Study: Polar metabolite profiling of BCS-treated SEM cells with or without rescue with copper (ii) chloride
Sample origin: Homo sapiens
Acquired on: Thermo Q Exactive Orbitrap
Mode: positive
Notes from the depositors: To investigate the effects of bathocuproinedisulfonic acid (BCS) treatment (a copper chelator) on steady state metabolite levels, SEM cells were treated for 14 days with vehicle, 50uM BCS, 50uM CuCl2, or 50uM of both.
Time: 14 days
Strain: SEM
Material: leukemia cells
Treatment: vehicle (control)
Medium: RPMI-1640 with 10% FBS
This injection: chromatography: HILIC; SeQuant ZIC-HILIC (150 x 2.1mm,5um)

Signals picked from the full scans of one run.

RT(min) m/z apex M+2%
18.90 107.070 1.0e5 -
18.93 84.911 1.1e5 -
18.93 421.334 9.9e4 -
18.93 218.949 9.7e4 -
18.93 788.783 7.6e4 -
18.93 192.138 7.6e4 -
18.93 181.122 7.1e4 -
18.95 396.846 6.5e5 -
18.95 462.819 4.4e5 -
18.95 502.812 2.7e5 -
18.95 568.782 2.7e5 -
18.95 440.837 1.7e5 -
18.95 630.780 1.5e5 -
18.95 608.776 1.4e5 -
18.95 608.801 1.2e5 -
18.95 652.763 1.2e5 -
18.95 674.741 1.2e5 -
18.95 692.778 1.1e5 -
18.95 670.800 9.8e4 -
18.95 524.820 9.4e4 -
18.95 586.819 9.2e4 -
18.95 312.891 8.2e4 -
18.95 714.762 8.1e4 -
18.95 502.838 8.0e4 -
18.98 356.855 7.8e5 -
18.98 184.920 7.3e5 -
18.98 334.873 2.0e5 -
18.98 418.855 1.6e5 -
18.98 268.902 1.4e5 -
18.98 224.912 1.3e5 -
18.98 252.890 1.2e5 -
18.98 292.882 1.0e5 -
18.98 480.855 8.4e4 -
18.98 820.728 6.6e4 -
19.00 412.821 3.8e5 -
19.00 478.793 3.4e5 -
19.00 584.757 1.5e5 -
19.00 196.938 1.0e5 -
19.00 190.050 7.9e4 -
19.03 372.828 5.2e5 -
19.03 428.794 2.9e5 -
19.03 494.767 2.4e5 -
19.03 268.864 1.6e5 -
19.03 350.847 1.5e5 -
19.03 308.855 1.4e5 -
19.03 120.056 1.0e5 -
19.03 434.829 9.9e4 -
19.03 472.785 7.9e4 -
19.05 322.831 7.1e5 -
19.05 200.894 6.5e5 -
19.05 388.803 3.6e5 -
19.05 444.769 2.1e5 -
19.05 510.741 2.0e5 -
19.05 324.829 1.5e5 -
19.05 366.820 1.3e5 -
19.05 488.760 1.3e5 -
19.05 80.954 1.2e5 -
19.05 202.892 1.0e5 -
19.05 100.076 8.8e4 -
19.05 512.804 7.8e4 -
19.05 390.801 7.7e4 -
19.05 450.803 7.7e4 -
19.08 404.776 3.0e5 -
19.08 526.716 1.7e5 -
19.08 156.945 1.0e5 -
19.08 466.777 1.0e5 -
19.08 504.734 1.0e5 -
19.08 528.779 9.0e4 -
19.08 406.774 8.8e4 -
19.08 628.730 8.1e4 -
19.08 728.686 6.6e4 -
19.08 344.839 6.3e4 -
19.08 238.891 6.3e4 -
19.10 338.805 6.3e5 -
19.10 284.837 2.7e5 -
19.10 382.794 1.9e5 -
19.10 460.743 1.8e5 -
19.10 340.803 1.8e5 -
19.10 542.691 1.4e5 -
19.10 544.753 1.2e5 -
19.10 212.912 8.6e4 -
19.10 444.795 8.0e4 -
19.10 666.688 7.9e4 -
19.10 462.741 6.9e4 -
19.13 420.750 2.9e5 -
19.13 476.717 1.4e5 -
19.13 520.708 1.3e5 -
19.13 482.751 1.2e5 -
19.13 582.706 1.1e5 -
19.13 558.661 1.1e5 -
19.13 422.748 1.1e5 -
19.13 644.705 1.0e5 -
19.13 478.715 8.6e4 -
19.13 606.752 7.9e4 -
19.13 766.639 7.8e4 -
19.13 684.656 6.5e4 -
19.15 89.060 1.3e5 -
19.15 152.128 1.1e5 -
19.15 160.896 8.7e4 -
19.15 620.660 8.1e4 -
